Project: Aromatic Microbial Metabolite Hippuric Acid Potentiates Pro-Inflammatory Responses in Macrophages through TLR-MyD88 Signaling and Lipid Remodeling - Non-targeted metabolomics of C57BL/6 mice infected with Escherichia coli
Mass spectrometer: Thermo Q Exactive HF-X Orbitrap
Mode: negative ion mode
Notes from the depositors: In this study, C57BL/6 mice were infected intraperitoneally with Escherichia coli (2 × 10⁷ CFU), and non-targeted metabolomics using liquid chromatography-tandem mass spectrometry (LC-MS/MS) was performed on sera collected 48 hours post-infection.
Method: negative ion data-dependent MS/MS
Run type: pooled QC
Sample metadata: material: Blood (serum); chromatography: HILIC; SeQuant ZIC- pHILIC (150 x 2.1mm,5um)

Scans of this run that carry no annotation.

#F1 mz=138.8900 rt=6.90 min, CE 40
101.9242	56
109.0243	23
138.8894	999

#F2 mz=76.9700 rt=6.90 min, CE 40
59.9671	27
59.9850	10
76.9701	999

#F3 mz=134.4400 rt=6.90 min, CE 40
99.9259	999

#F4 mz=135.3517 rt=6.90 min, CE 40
76.9636	350
94.8706	454
99.9259	999

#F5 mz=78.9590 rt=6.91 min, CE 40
78.9189	999
78.9590	173
78.9667	31

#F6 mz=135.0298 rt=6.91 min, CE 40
99.9257	999

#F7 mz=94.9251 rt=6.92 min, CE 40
76.9701	999

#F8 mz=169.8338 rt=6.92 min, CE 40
106.0664	16
132.8678	341
134.8654	999
169.8340	189

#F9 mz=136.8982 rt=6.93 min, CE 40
99.9258	999
116.8619	126

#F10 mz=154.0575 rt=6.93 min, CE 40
66.0096	91
78.9592	312
85.0044	664
118.9000	75
127.0263	999
152.1142	59
154.0584	92

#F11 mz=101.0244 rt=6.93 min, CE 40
51.0033	999
86.1102	972

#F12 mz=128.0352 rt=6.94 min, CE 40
50.0433	150
51.6995	152
53.5474	156
57.6312	175
59.0343	138
75.6853	199
83.3860	186
128.0355	999

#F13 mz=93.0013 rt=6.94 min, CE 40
65.0396	999
73.0113	303
74.9909	897
76.9876	720
93.0015	333

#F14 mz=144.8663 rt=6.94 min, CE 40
58.0298	172
58.8767	132
79.1465	137
86.2288	136
106.7812	125
113.8598	128
119.3744	132
144.8667	999

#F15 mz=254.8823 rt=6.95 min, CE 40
61.9882	44
78.9188	95
80.9168	999
173.0570	30
176.8596	111
198.9545	91
201.9978	21
234.8709	29
236.8694	63

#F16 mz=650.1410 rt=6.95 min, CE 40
230.2542	229
358.0350	195
374.2578	186
511.1618	251
570.1716	650
584.1531	360
602.1647	999
619.4536	212

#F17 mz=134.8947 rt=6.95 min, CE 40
99.9260	48
111.8716	11
134.8948	999

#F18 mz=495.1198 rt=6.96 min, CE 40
76.7123	662
81.3766	662
97.6567	562
119.0585	546
234.3975	600
320.7847	606
348.0881	999

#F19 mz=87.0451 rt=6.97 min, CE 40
55.9851	32
78.9592	134
87.0451	999

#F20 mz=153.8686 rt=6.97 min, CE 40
78.9591	24
85.0044	55
102.0306	7
105.0510	5
118.8997	13
127.0263	111
153.8687	999

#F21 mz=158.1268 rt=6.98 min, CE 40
61.9881	110
102.8493	39
125.0190	33
128.0506	34
158.1268	999

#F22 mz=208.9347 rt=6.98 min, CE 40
51.6118	511
58.3712	417
59.3973	487
68.7088	413
74.3631	418
85.9005	507
99.9263	999
154.0505	569

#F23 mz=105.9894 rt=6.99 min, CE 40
52.0375	42
59.9964	999
74.9736	53
76.8991	42
78.9590	559
105.9892	159

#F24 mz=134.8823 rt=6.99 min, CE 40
99.9260	999

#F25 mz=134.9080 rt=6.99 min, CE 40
99.9257	999

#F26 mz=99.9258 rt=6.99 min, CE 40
75.6196	21
85.3278	21
91.5029	23
99.9259	999

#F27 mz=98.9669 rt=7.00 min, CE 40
52.2165	935
52.4158	889
54.4077	995
59.8058	883
60.9928	932
96.1350	999

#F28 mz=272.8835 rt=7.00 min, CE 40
61.9882	89
80.9168	31
99.9258	29
115.9210	24
116.9286	999
160.8928	29
236.8624	31
237.1243	22
254.8726	33
272.8835	330

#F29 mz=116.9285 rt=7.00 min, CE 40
51.3962	32
62.8653	33
63.1461	31
100.9259	999

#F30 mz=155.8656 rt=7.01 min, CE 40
118.8990	6
155.8658	999
